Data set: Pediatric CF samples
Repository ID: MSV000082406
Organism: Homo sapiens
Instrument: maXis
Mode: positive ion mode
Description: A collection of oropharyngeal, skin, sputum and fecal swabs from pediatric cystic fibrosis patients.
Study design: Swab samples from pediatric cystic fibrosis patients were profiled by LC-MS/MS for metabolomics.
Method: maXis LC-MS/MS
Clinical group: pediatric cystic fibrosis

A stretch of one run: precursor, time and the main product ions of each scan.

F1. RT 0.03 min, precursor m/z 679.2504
# M/Z	Abundance
337.1004	463
338.1030	97
365.1337	1000
366.1367	232

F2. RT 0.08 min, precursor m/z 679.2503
# M/Z	Abundance
337.1024	486
338.1017	84
365.1336	1000
366.1387	189

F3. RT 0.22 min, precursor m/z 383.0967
# M/Z	Abundance
105.0292	736
149.0564	1000
150.0589	76
163.0202	54
181.0320	107
189.0364	48
199.0401	288
200.0443	75
201.0378	71
207.0444	70
225.0629	83
359.2611	55

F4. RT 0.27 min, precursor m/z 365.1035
# M/Z	Abundance
143.0151	87
155.0151	57
161.0261	85
173.0230	72
175.0394	42
185.0403	56
187.0825	42
188.0673	41
203.0480	443
237.0488	42
245.0462	50
305.0851	40
347.0918	44
347.1696	40
363.0857	42
365.1019	1000

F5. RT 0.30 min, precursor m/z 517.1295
# M/Z	Abundance
191.0341	70
203.0439	56
206.0318	41
215.0383	55
217.0152	62
219.0280	49
227.0376	64
229.0181	69
233.0448	52
237.0262	43
265.0727	44
335.0911	119
337.0468	51
337.1028	1000
338.1044	149
339.1086	68
365.1044	97
517.1285	41

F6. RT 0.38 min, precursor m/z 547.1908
# M/Z	Abundance
233.0763	107
337.1021	1000
338.1049	219
365.1081	77

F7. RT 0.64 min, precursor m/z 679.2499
# M/Z	Abundance
337.1017	512
338.1062	94
365.1336	1000
366.1373	183

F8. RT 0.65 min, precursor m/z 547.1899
# M/Z	Abundance
233.0788	143
337.1021	1000
338.1087	138
339.1097	38

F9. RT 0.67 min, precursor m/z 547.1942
# M/Z	Abundance
233.0768	146
234.0819	36
337.1023	1000
338.1077	219

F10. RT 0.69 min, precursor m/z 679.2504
# M/Z	Abundance
337.1016	501
338.1045	83
365.1333	1000
366.1353	224

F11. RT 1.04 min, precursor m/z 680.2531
# M/Z	Abundance
337.1025	514
338.1040	102
365.1330	1000
366.1358	265
367.1410	35

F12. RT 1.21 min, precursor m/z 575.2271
# M/Z	Abundance
213.0358	35
233.0735	61
261.1066	414
262.1071	53
269.8677	55
308.9806	65
336.9906	32
337.1035	1000
338.1044	190
365.1346	841
366.1339	81
399.0694	55
402.8011	37
409.0547	30
416.8777	33
435.8573	44
436.0964	36
445.0891	48

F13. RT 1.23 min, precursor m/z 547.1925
# M/Z	Abundance
233.0772	127
337.1045	1000
337.1657	36
338.1075	201

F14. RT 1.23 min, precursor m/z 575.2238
# M/Z	Abundance
145.0207	49
181.0460	56
213.1124	72
223.0960	45
255.0020	65
261.1085	321
262.1060	184
337.1016	1000
338.1071	282
365.1305	729
366.1365	182
367.1646	61
380.9789	58
417.0825	43
427.1013	59
476.9855	45
479.0272	50
479.0901	45

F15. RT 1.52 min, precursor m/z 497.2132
# M/Z	Abundance
125.0813	66
136.9207	53
149.0555	63
163.0380	67
164.9175	64
211.0389	58
237.0535	68
299.9713	95
316.8011	71
334.9953	51
337.1035	1000
338.1135	250
338.1464	72
339.0975	53
339.2287	58
365.1355	187
378.9750	56
439.3168	56

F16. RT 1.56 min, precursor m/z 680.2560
# M/Z	Abundance
337.1013	443
338.1068	111
365.1340	1000
366.1356	280
367.1467	34

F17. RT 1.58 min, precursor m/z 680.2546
# M/Z	Abundance
337.1023	429
338.1057	46
365.1335	1000
366.1365	226
367.1356	47

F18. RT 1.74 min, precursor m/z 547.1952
# M/Z	Abundance
233.0743	152
310.0338	31
337.1019	1000
338.1058	172
389.0441	32
407.0551	34

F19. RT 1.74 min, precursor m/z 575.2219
# M/Z	Abundance
115.0725	73
183.1014	43
233.0757	87
261.1066	338
267.0460	46
303.0597	47
337.1035	1000
338.1040	145
365.0299	69
365.1334	993
366.1392	189
366.1914	43
403.0937	43
445.0597	51
471.7656	57
491.0421	66
501.0532	68
540.9999	47

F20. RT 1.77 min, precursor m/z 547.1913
# M/Z	Abundance
233.0764	133
280.0009	33
281.0503	32
337.1025	1000
338.1070	143
339.1053	54

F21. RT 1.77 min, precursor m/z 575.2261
# M/Z	Abundance
180.8944	38
183.0971	41
235.0863	37
259.0994	61
261.1075	417
262.0990	53
283.0294	37
299.1097	45
306.9460	47
337.1003	789
338.1048	155
346.9851	49
348.9433	52
365.1359	1000
366.1345	101
367.1389	57
414.9874	43
455.1953	71

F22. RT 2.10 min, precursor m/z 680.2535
# M/Z	Abundance
243.0957	39
337.1031	698
338.1103	147
365.1341	1000
366.1365	256

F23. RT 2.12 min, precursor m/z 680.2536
# M/Z	Abundance
337.1021	508
338.1092	107
365.1332	1000
366.1367	172
367.1389	34

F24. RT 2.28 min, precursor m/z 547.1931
# M/Z	Abundance
233.0759	129
337.1029	1000
338.1070	139
389.0430	39
407.0482	39
426.0503	47

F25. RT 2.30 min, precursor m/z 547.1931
# M/Z	Abundance
233.0758	150
337.1020	1000
338.1093	214

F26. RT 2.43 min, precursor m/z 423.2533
# M/Z	Abundance
105.0305	451
123.0409	213
134.9810	231
139.0328	499
147.0438	270
149.0575	289
152.9901	1000
160.9921	128
162.9763	587
164.9159	262
179.0652	147
180.9864	925
183.0956	157
197.0113	270
198.9984	134
215.0214	184
217.0704	125
222.9474	137

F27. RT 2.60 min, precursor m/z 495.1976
# M/Z	Abundance
185.0828	120
191.0702	62
207.0474	52
213.0202	61
221.0064	64
232.9693	53
265.0224	44
290.9855	67
334.9759	44
337.1013	1000
338.1090	228
339.1154	49
339.1996	41
356.8377	43
383.1556	65
411.0921	45
450.1089	54
476.8918	47

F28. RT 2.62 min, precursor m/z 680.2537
# M/Z	Abundance
337.1022	411
338.1051	80
365.1346	1000
366.1383	187

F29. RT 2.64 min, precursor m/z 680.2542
# M/Z	Abundance
337.1024	597
338.1066	66
365.1341	1000
366.1383	204
367.1432	39

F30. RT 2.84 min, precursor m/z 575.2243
# M/Z	Abundance
139.1060	64
164.9166	65
233.0736	91
255.0867	74
261.1059	259
262.1124	132
276.9599	71
281.0805	83
285.0606	105
289.0966	61
294.0521	67
334.4165	73
337.1026	865
338.1059	205
361.1606	67
365.1323	1000
366.1348	178
367.1306	70

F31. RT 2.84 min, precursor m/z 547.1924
# M/Z	Abundance
120.0843	39
180.0540	35
214.0550	32
229.0732	46
233.0775	123
234.0765	36
253.0360	32
281.0259	38
283.1092	33
324.0140	32
337.1016	1000
338.1033	235
339.1035	39
406.0001	41
435.0909	31
465.1467	30
496.7534	36
503.0374	43

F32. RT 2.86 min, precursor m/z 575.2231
# M/Z	Abundance
130.0470	67
185.0751	102
219.0502	67
250.0551	71
261.1069	408
265.1130	98
267.0479	71
305.0375	67
331.1205	61
337.1037	911
338.1078	126
348.6826	84
365.1331	1000
365.1842	62
366.1335	292
424.1873	84
429.1392	67
557.1106	62

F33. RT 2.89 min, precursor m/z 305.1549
# M/Z	Abundance
98.9703	92
116.9839	77
119.0789	80
122.0340	86
135.0483	84
137.0593	154
149.0544	70
154.0224	74
165.0150	72
177.0126	69
181.0643	69
195.0276	71
202.0853	94
204.0649	78
205.8778	70
277.0720	77
298.0355	71
305.1538	1000

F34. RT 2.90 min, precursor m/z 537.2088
# M/Z	Abundance
225.1076	118
235.0873	34
337.1030	1000
338.1083	164
356.6629	30
365.1367	60
443.0905	30
502.0071	35

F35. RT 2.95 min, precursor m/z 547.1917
# M/Z	Abundance
123.0406	30
233.0766	196
337.1013	1000
338.1064	242
365.1367	74
389.0540	31

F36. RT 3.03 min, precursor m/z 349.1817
# M/Z	Abundance
91.0503	75
106.0594	153
107.0662	44
110.0326	100
111.0398	47
114.0321	55
118.0608	90
125.0561	303
139.0364	164
147.0193	43
153.0518	705
154.0584	361
155.0650	55
170.0557	94
171.0395	44
185.0782	448
186.0819	46
349.1794	1000

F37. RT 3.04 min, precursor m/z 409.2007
# M/Z	Abundance
105.0325	146
117.0635	91
123.0392	176
149.0552	177
165.0537	97
177.0118	101
178.9787	103
179.0013	104
199.0221	120
202.0463	101
223.0402	108
249.0656	104
277.0947	113
292.0843	103
391.1927	959
392.1977	360
403.0537	92
409.1992	1000

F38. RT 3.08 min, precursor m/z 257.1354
# M/Z	Abundance
83.0468	99
94.0382	195
105.0655	334
105.0837	118
106.0706	130
121.0621	108
122.0306	170
137.0566	1000
138.0599	131
147.0446	91
163.0721	88
171.0348	92
175.0708	95
179.0219	89
179.0533	93
203.0862	88
212.9799	108
215.0162	97

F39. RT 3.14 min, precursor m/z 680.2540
# M/Z	Abundance
337.1021	480
338.1080	108
365.1330	1000
366.1387	202

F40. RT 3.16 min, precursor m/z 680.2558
# M/Z	Abundance
337.1030	489
338.1039	107
365.1344	1000
366.1360	228

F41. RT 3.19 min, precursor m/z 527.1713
# M/Z	Abundance
149.0569	242
167.0351	132
211.0707	240
222.0348	104
265.1404	106
267.1591	195
281.1340	147
283.1495	730
284.1484	144
313.0207	121
329.0582	162
337.1020	456
338.1088	203
339.1006	130
341.1161	112
343.1228	108
525.2832	1000
527.1655	422

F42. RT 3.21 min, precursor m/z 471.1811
# M/Z	Abundance
167.0660	138
181.0457	204
185.0446	181
199.0607	96
203.0219	138
211.1262	87
219.0513	120
225.0662	87
234.0833	474
235.0851	338
243.0792	101
259.0723	99
261.1060	135
262.1078	121
277.0993	105
283.1482	158
469.1629	106
471.1835	1000

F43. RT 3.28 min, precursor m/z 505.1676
# M/Z	Abundance
139.0404	70
142.0459	88
149.0793	73
150.0905	84
190.0720	71
261.1069	131
262.1091	75
265.1464	79
276.0936	75
280.0779	75
282.0813	111
292.0682	80
293.1352	116
337.1130	101
351.0954	87
365.1403	264
490.1437	110
505.1667	1000

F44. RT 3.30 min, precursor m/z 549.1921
# M/Z	Abundance
181.0573	39
189.0461	67
191.0657	45
233.0791	198
249.1090	65
267.1571	38
307.1078	72
309.1292	40
337.1024	1000
338.1043	300
365.1401	134
371.0822	39
387.1328	77
392.1190	43
405.1356	38
409.0721	39
468.0884	38
549.1899	428

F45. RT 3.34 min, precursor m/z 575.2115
# M/Z	Abundance
163.0719	82
170.0829	69
181.0462	194
185.0829	68
197.0840	83
222.0640	66
250.1189	99
251.1244	68
257.0821	75
261.1071	597
265.1368	147
337.1029	1000
338.1062	183
365.0852	84
365.1358	829
366.1372	195
423.0716	73
575.2087	497

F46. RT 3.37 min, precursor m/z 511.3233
# M/Z	Abundance
137.0527	41
207.0976	58
265.1373	104
266.1432	38
267.1540	1000
268.1593	119
291.0446	33

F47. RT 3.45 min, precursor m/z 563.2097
# M/Z	Abundance
133.0804	91
149.0571	60
177.1135	57
185.0393	64
189.0876	60
202.0591	125
203.0510	459
204.0739	192
249.0723	161
249.1095	138
251.1210	95
337.1017	371
338.1076	135
353.1334	223
365.1400	65
383.1467	71
401.1490	66
563.2077	1000

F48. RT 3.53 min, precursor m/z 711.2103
# M/Z	Abundance
125.0577	107
137.0508	98
167.0761	108
181.0466	110
186.0796	105
249.1080	542
278.0990	138
337.1059	134
365.1325	945
366.1359	569
367.1997	163
369.2194	239
390.0735	102
467.1825	211
549.1514	570
550.1706	150
708.9061	103
711.2145	1000

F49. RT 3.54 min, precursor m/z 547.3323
# M/Z	Abundance
133.0807	47
181.0457	72
232.0688	68
233.0739	160
259.0934	55
265.1380	48
281.1378	49
283.1179	51
299.2000	67
302.0368	45
307.1515	90
337.1034	1000
338.1058	177
351.1679	57
401.1505	94
409.1098	47
452.1252	46
545.2060	58

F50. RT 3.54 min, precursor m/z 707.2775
# M/Z	Abundance
151.0686	33
163.0731	46
181.0482	134
185.0779	31
249.1125	81
343.1027	30
358.1789	42
365.1332	1000
366.1432	239
367.1499	44
409.0590	39
411.1307	33
420.8348	43

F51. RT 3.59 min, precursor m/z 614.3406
# M/Z	Abundance
167.0660	62
181.0456	295
182.0511	58
211.1267	88
217.1196	73
219.0957	56
235.1283	308
236.1311	67
249.1106	970
250.1132	64
253.1398	173
267.1547	271
268.1602	73
337.1591	53
366.1361	53
367.2029	55
369.2199	71
614.3422	1000

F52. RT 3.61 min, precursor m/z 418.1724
# M/Z	Abundance
145.0618	143
173.0902	104
187.0734	211
208.0710	154
209.0396	104
219.0974	203
223.1280	177
227.7547	122
233.1127	162
247.0798	165
249.1102	1000
251.1264	355
266.1153	439
283.1180	365
301.1287	599
352.1504	451
388.1482	129
418.1764	178

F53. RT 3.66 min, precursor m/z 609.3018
# M/Z	Abundance
267.1544	1000
268.1598	119
293.1369	63
295.1507	35
337.1035	54
365.1341	235
366.1372	64

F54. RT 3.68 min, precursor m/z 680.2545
# M/Z	Abundance
137.0574	40
181.0465	102
325.0930	33
337.1021	477
338.1059	104
365.1343	1000
366.1374	197
367.1404	60

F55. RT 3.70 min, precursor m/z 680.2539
# M/Z	Abundance
181.0458	58
337.1022	452
338.1050	112
365.1333	1000
366.1391	187
367.1428	31

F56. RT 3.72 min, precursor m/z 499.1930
# M/Z	Abundance
109.0958	106
123.0382	91
181.0464	490
182.0541	111
201.0942	96
218.0995	96
240.0828	114
243.0995	130
245.1150	94
258.0827	147
265.1429	92
267.1161	136
267.1524	205
291.1246	125
304.9462	94
309.1387	137
428.1254	92
499.1904	1000

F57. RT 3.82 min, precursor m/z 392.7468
# M/Z	Abundance
131.0671	350
133.0805	747
133.1417	441
137.0580	441
157.0614	449
163.0714	862
165.1318	413
167.0365	394
167.0670	410
181.0458	427
183.0935	342
193.0720	1000
203.0548	336
211.1636	579
231.0493	435
234.0956	678
333.1619	380
391.1803	738

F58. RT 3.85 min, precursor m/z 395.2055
# M/Z	Abundance
131.0561	104
137.0576	144
151.0346	129
151.0702	125
167.0685	140
189.0902	134
193.0910	97
215.0209	100
215.0399	106
219.1024	111
220.1311	111
223.0833	119
225.1412	293
247.0865	118
290.0700	101
379.2007	138
393.1815	123
395.2005	1000

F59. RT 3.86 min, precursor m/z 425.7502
# M/Z	Abundance
87.0382	145
89.0548	502
133.0822	1000
167.0650	585
177.1089	706
191.0741	131
193.0800	172
195.1182	127
208.1019	131
220.1007	143
221.1380	245
225.1465	352
283.1721	189
284.1804	129
287.1442	123
403.2089	165
403.7092	237
424.2375	122

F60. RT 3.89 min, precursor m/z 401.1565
# M/Z	Abundance
149.0574	188
156.0526	110
167.0665	144
174.0714	146
181.0797	141
197.0081	114
229.0925	186
230.0926	133
247.0993	203
249.0960	113
269.1176	120
272.1486	1000
279.0986	106
281.1059	150
291.0227	156
293.0738	148
313.0708	167
315.0745	108
